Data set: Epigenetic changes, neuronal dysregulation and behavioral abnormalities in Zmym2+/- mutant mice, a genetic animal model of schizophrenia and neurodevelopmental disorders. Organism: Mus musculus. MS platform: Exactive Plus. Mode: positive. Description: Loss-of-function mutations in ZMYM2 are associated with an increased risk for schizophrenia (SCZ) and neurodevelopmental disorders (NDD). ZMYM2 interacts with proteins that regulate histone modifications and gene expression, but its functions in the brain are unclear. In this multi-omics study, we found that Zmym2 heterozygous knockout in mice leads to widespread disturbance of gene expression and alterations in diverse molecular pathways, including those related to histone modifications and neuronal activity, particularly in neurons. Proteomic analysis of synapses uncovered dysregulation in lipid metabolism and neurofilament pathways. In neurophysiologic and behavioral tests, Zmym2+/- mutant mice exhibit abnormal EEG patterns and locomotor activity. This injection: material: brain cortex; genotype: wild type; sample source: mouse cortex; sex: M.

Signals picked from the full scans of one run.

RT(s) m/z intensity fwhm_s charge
215 425.215 1.0e5 31 -
215 280.188 9.2e4 3 -
215 276.217 7.5e4 5 -
215 420.259 7.4e4 8 -
215 360.311 2.0e5 3 1
215 328.285 1.3e5 4 1
215 307.097 2.8e5 3 1
215 281.173 1.2e5 11 1
215 329.079 1.7e5 3 1
215 272.222 8.9e4 4 -
216 362.217 3.1e5 6 1
216 605.279 8.5e4 3 1
216 320.243 2.2e5 3 1
216 638.302 1.5e5 3 1
217 531.242 1.6e5 4 -
217 526.286 8.3e4 5 1
217 346.223 7.8e4 16 -
218 331.100 4.1e5 3 1
218 452.249 3.4e5 5 1
218 457.205 2.8e5 4 1
218 364.269 2.3e5 3 1
218 466.265 8.6e4 4 1
218 353.082 6.6e5 3 1
218 266.173 5.7e5 3 1
218 369.056 1.2e5 3 -
218 362.142 1.1e5 3 1
219 244.191 3.2e5 3 1
219 348.127 2.6e5 3 1
219 255.195 1.7e5 5 1
219 450.270 1.5e5 3 -
219 455.226 8.6e4 6 1
219 566.281 7.5e5 3 1
219 408.296 1.7e5 3 1
219 333.049 1.1e5 3 -
219 305.172 1.0e5 5 -
219 339.157 9.2e4 3 -
219 247.133 1.8e5 3 1
219 434.275 1.1e5 5 1
219 287.125 7.1e4 3 -
220 298.178 1.1e5 3 -
220 242.212 1.1e5 6 -
220 243.195 9.5e4 3 -
220 452.322 8.5e4 3 -
220 283.019 3.0e5 3 1
220 279.093 2.9e5 3 1
220 300.045 2.1e5 3 1
220 255.159 1.9e5 4 -
220 442.338 1.8e5 3 -
220 330.300 2.4e5 3 1
220 305.001 1.1e5 3 -
220 427.267 9.9e4 4 -
220 292.227 8.8e4 4 -
221 383.168 3.8e5 3 1
221 378.227 2.2e5 3 1
221 392.228 1.8e5 3 1
221 487.288 1.1e5 3 1
221 515.247 8.1e4 14 1
221 241.141 6.4e5 4 1
221 383.183 2.2e5 3 1
221 724.339 1.5e5 3 1
221 455.262 1.4e5 4 1
221 423.236 1.3e5 4 1
221 374.327 1.2e5 3 1
221 309.168 1.0e5 33 -
221 342.300 1.0e5 3 -
221 383.243 9.5e4 6 -
221 367.210 7.8e4 32 -
221 254.175 1.6e5 3 1
222 318.301 8.8e4 3 -
222 236.082 8.3e4 6 -
222 422.254 4.0e5 3 1
222 236.082 8.4e4 16 -
223 427.209 1.4e5 3 1
223 298.199 1.0e5 3 1
223 300.157 9.5e4 3 -
223 272.258 9.0e4 5 -
223 370.259 2.4e5 3 1
223 260.258 1.6e5 4 -
223 265.144 1.4e5 8 1
223 375.214 1.3e5 3 1
223 233.154 1.1e5 4 -
223 384.274 8.1e4 3 -
223 223.133 7.7e4 5 -
223 317.211 7.6e4 3 -
223 426.306 7.5e4 3 -
223 466.280 3.7e5 3 1
223 534.255 3.5e5 3 1
223 418.244 1.8e5 6 -
224 652.318 5.6e5 3 1
224 332.183 1.1e5 6 -
224 343.188 2.8e5 3 1
224 510.307 2.1e5 3 1
224 257.222 1.5e5 3 1
224 234.185 5.3e5 3 1
225 332.162 5.5e5 3 -
225 325.249 4.5e5 3 1
225 609.388 3.0e5 2 1
225 529.271 2.3e5 3 1
225 220.132 9.2e4 3 -
225 554.333 8.7e4 3 1
225 294.206 1.5e5 3 1
225 242.175 1.1e5 5 -
225 357.225 8.3e4 7 -
226 351.216 8.3e4 28 -
226 292.191 9.6e4 6 1
226 524.540 9.4e4 198 -
226 360.311 8.4e4 4 -
226 251.000 4.4e5 3 1
226 390.358 4.1e5 5 1
226 350.987 1.2e5 3 -
226 348.990 1.1e5 3 -
226 376.342 5.6e5 3 1
226 358.050 1.4e5 3 -
226 360.047 1.1e5 3 -
226 224.165 8.8e4 3 -
227 269.174 2.1e5 6 1
227 224.063 1.8e5 3 -
227 265.053 9.8e4 3 -
227 344.316 2.3e5 7 1
227 264.055 1.3e5 3 -
227 253.141 9.6e4 7 -
227 264.196 7.3e4 5 -
227 301.198 6.6e5 3 1
227 279.217 3.8e5 3 1
227 311.185 3.6e5 3 1
227 620.291 2.0e5 3 1
227 500.379 1.6e5 3 1
227 346.332 1.6e5 4 1
227 333.166 1.4e5 6 -
227 355.209 9.1e4 9 -
227 296.220 8.5e4 3 -
228 738.354 6.0e5 3 1
228 315.123 2.3e5 3 1
228 337.105 1.6e5 2 1
228 242.212 1.0e5 3 -
228 328.212 8.3e4 3 -
228 332.149 1.3e5 3 -
228 346.165 8.0e4 3 -
228 309.204 7.1e5 3 1
228 249.147 1.5e5 5 -
228 263.125 8.5e4 3 -
228 227.200 5.4e5 5 1
228 223.169 1.1e5 34 -
228 220.169 8.3e4 3 -
228 316.248 7.2e4 14 -
229 225.091 1.7e5 3 1
229 242.284 1.1e5 3 -
229 371.240 5.9e5 3 1
229 341.128 2.3e5 3 1
229 285.206 1.9e5 4 1
229 307.188 1.5e5 6 1
230 339.214 3.3e5 4 1
230 295.190 2.8e5 4 1
230 308.220 1.7e5 3 1
230 370.332 1.3e5 6 -
230 286.274 1.1e5 5 1
230 302.232 9.9e4 4 -
230 236.201 9.0e4 3 -
230 299.162 2.3e5 3 -
230 530.255 9.7e4 3 1
230 258.206 3.9e5 3 1
230 228.268 1.3e5 3 -
230 339.154 1.3e5 3 1
230 326.232 1.3e5 3 1
230 333.146 7.9e4 3 -
230 402.150 7.7e4 3 -
230 226.180 2.6e5 3 1
230 280.188 2.1e5 3 1
230 238.144 1.6e5 3 -
230 254.211 1.5e5 3 -
230 424.132 8.3e4 3 -
231 318.300 3.1e5 3 1
231 231.159 9.3e4 3 -
231 241.179 7.2e4 25 -
231 824.391 1.4e5 3 1
231 256.300 1.2e5 3 -
231 227.162 1.1e5 3 -
232 236.059 8.5e4 12 -
232 471.131 1.5e5 2 1
232 251.164 1.1e5 33 -
232 243.159 7.3e5 4 1
232 432.368 4.5e5 3 1
232 265.141 3.5e5 4 1
232 394.083 7.8e4 4 -
232 480.191 7.4e4 2 -
232 225.149 5.6e5 4 1
232 253.180 4.4e5 3 1
232 283.190 1.6e5 8 1
232 281.211 1.3e5 18 -
232 367.188 1.3e5 2 -
232 407.233 1.0e5 2 1
232 236.084 7.8e4 11 -
233 285.290 1.5e5 3 1
233 362.233 9.0e4 3 -
233 419.241 7.5e4 3 -
233 221.117 6.8e5 3 1
233 372.100 8.0e4 4 -
233 706.328 4.9e5 2 1
233 269.211 2.1e5 24 1
233 316.285 1.7e5 3 -
233 304.248 1.5e5 3 -
233 287.123 1.4e5 4 -
233 271.274 1.3e5 3 -
233 388.342 1.2e5 5 -
233 353.230 1.1e5 13 -
233 680.348 9.0e4 3 -
234 272.259 1.5e5 3 -
234 558.421 1.5e5 3 1
234 228.196 4.2e5 3 1
234 296.219 2.7e5 3 1
234 267.158 9.4e4 8 -
234 272.222 7.6e4 3 -
234 307.247 2.1e5 3 1
235 372.347 6.6e5 5 1
235 348.274 3.2e5 3 1
235 392.301 2.4e5 3 1
235 436.327 1.6e5 3 1
235 290.269 1.2e5 2 -
235 242.212 1.2e5 4 -
235 452.244 2.6e5 3 1
235 256.227 2.4e5 3 1
235 274.180 2.4e5 3 1
235 310.236 2.2e5 3 1
235 265.178 1.5e5 10 -
235 257.211 1.5e5 3 1
235 299.222 1.1e5 14 -
235 237.185 2.4e5 3 1
235 270.316 1.8e5 3 1
235 516.208 1.6e5 4 1
235 303.138 9.3e4 3 -
235 306.204 8.4e4 4 -
236 276.196 6.9e5 5 -
236 288.254 1.6e5 3 -
236 301.285 2.6e5 3 1
236 325.200 2.1e5 3 -
236 328.321 1.5e5 4 1
236 385.257 8.6e4 9 -
236 359.183 8.3e4 3 -
236 236.083 7.4e4 3 -
236 332.279 1.6e5 3 1
236 458.181 1.5e5 3 1
236 225.185 1.4e5 6 -
236 277.199 1.3e5 5 -
236 376.306 1.2e5 2 1
236 337.235 1.1e5 16 -
236 310.272 8.9e4 3 -
236 288.316 8.6e4 6 -
237 332.316 4.5e5 3 1
237 294.206 2.9e5 2 1
237 268.227 7.7e4 3 -
237 309.206 5.6e5 3 1
237 256.263 3.7e5 3 1
237 350.306 1.5e5 5 1
237 420.332 1.5e5 3 1
237 792.365 1.4e5 3 1
237 258.279 1.2e5 5 -
237 239.127 9.7e4 3 -
237 464.358 9.5e4 2 -
238 288.303 2.0e5 4 -
238 335.220 1.5e5 17 -
238 349.060 1.3e5 2 -
238 358.120 1.5e5 2 1
238 341.232 1.3e5 3 -
238 409.175 5.0e5 3 1
238 269.172 3.9e5 3 1
238 297.242 2.6e5 6 1
238 418.235 2.0e5 3 -
238 229.180 1.1e5 3 -
238 344.280 7.8e4 10 -
238 369.226 7.3e4 30 -
239 387.193 6.6e5 3 1
239 295.226 2.5e5 13 1
239 374.363 1.7e5 4 -
239 425.149 1.2e5 2 1
239 423.289 1.1e5 3 -
239 272.258 1.6e5 4 -
239 447.915 5.4e5 2 -
239 461.931 3.6e5 2 1
239 445.918 2.7e5 3 -
239 459.934 1.8e5 3 -
239 470.841 9.7e4 3 -
239 270.206 8.8e4 5 -
239 395.363 8.6e4 2 -
240 456.864 5.5e5 3 1
240 449.912 4.4e5 3 1
240 665.953 3.3e5 3 1
240 465.925 1.2e5 3 -
240 669.946 1.2e5 3 1
240 300.326 1.2e5 3 1
240 616.463 1.0e5 3 1
240 270.279 7.5e4 3 -
240 305.248 7.5e4 3 -
240 241.216 3.1e5 6 1
240 663.956 1.5e5 3 1
240 468.844 1.0e5 3 -
240 225.091 8.9e4 3 -
240 311.221 1.1e5 22 -
241 257.175 4.2e5 5 1
241 338.267 2.4e5 3 1
241 227.248 1.8e5 3 1
241 310.201 2.6e5 3 1
241 382.316 1.2e5 3 -
241 360.180 9.7e4 3 1
241 325.237 8.5e4 13 -
241 381.251 8.3e4 3 -
241 374.196 7.9e4 3 1
242 240.232 5.1e5 3 1
242 286.274 5.8e5 5 1
242 267.195 2.7e5 11 1
242 285.206 1.7e5 6 -
242 323.220 1.2e5 10 -
242 314.305 8.3e4 6 -
242 384.395 1.9e5 6 1
242 235.169 7.6e5 3 1
242 265.216 1.9e5 4 1
242 407.183 1.8e5 3 1
243 221.153 5.5e5 3 1
243 402.227 1.8e5 2 -
243 367.246 5.1e5 4 1
243 399.272 3.2e5 3 1
243 327.253 2.1e5 5 1
243 313.237 1.8e5 9 1
243 249.184 2.7e5 6 1
243 594.161 1.3e5 3 1
243 308.221 1.4e5 2 1
243 239.201 1.1e5 19 -
243 315.135 1.0e5 2 -
243 384.139 8.3e4 2 -
244 331.188 6.1e5 3 1
244 291.195 4.4e5 3 1
244 238.144 4.2e5 3 1
244 346.331 3.7e5 3 1
244 283.226 1.7e5 13 -
244 271.227 1.3e5 3 -
244 309.242 1.3e5 9 -
244 340.248 1.0e5 3 -
244 512.244 1.5e5 3 -
244 289.178 1.3e5 3 -
244 440.277 1.2e5 3 -
244 432.311 1.0e5 2 1
244 294.206 8.9e4 3 -
244 341.094 1.9e5 3 -
244 305.220 1.2e5 5 1
244 279.194 1.1e5 12 1
244 450.321 7.7e4 3 -
245 313.143 2.4e5 3 1
245 335.125 8.7e4 3 -
245 242.284 1.1e5 3 -
245 313.077 7.2e4 3 -
246 224.063 2.3e5 3 -
246 332.119 1.8e5 2 -
246 281.051 1.6e5 3 -
246 286.238 1.4e5 4 -
246 674.505 1.1e5 4 1
246 315.093 1.1e5 3 1
246 346.135 3.8e5 3 1
246 355.368 1.6e5 5 1
246 298.082 1.5e5 3 -
246 299.079 1.3e5 3 -
246 353.049 7.7e4 2 -
246 299.062 7.3e4 3 -
246 298.274 3.4e5 3 1
246 320.256 4.4e5 3 1
246 310.235 4.3e5 3 1
246 288.253 3.8e5 3 1
246 263.201 2.0e5 3 1
246 280.264 1.7e5 3 1
246 339.373 1.0e5 5 1
246 303.193 7.6e4 3 -
247 228.268 2.0e5 3 1
247 253.180 1.9e5 6 1
247 306.204 9.5e4 5 -
247 271.190 4.2e5 6 1
247 243.138 1.5e5 3 1
247 223.096 1.1e5 3 -
247 344.316 6.9e5 3 1
247 284.222 3.4e5 6 -
247 514.224 1.1e5 3 1
248 310.201 4.7e5 3 1
248 396.104 2.0e5 3 1
248 253.144 8.5e4 4 -
248 481.082 7.4e4 3 -
248 311.126 5.1e5 3 1
248 317.115 1.2e5 3 -
248 390.087 7.4e4 3 -
249 298.347 3.4e5 3 1
249 380.277 1.2e5 4 1
249 340.285 7.4e4 5 -
249 241.264 1.4e5 3 1
249 374.327 1.1e5 3 1
249 315.196 1.9e5 3 1
249 369.262 1.7e5 4 1
249 244.227 1.6e5 3 1
249 249.185 4.3e5 10 1
249 251.201 2.1e5 3 1
250 269.247 6.8e5 3 1
250 259.190 2.3e5 3 1
250 351.251 1.4e5 4 -
250 236.062 7.3e4 15 -
250 318.300 2.6e5 3 1
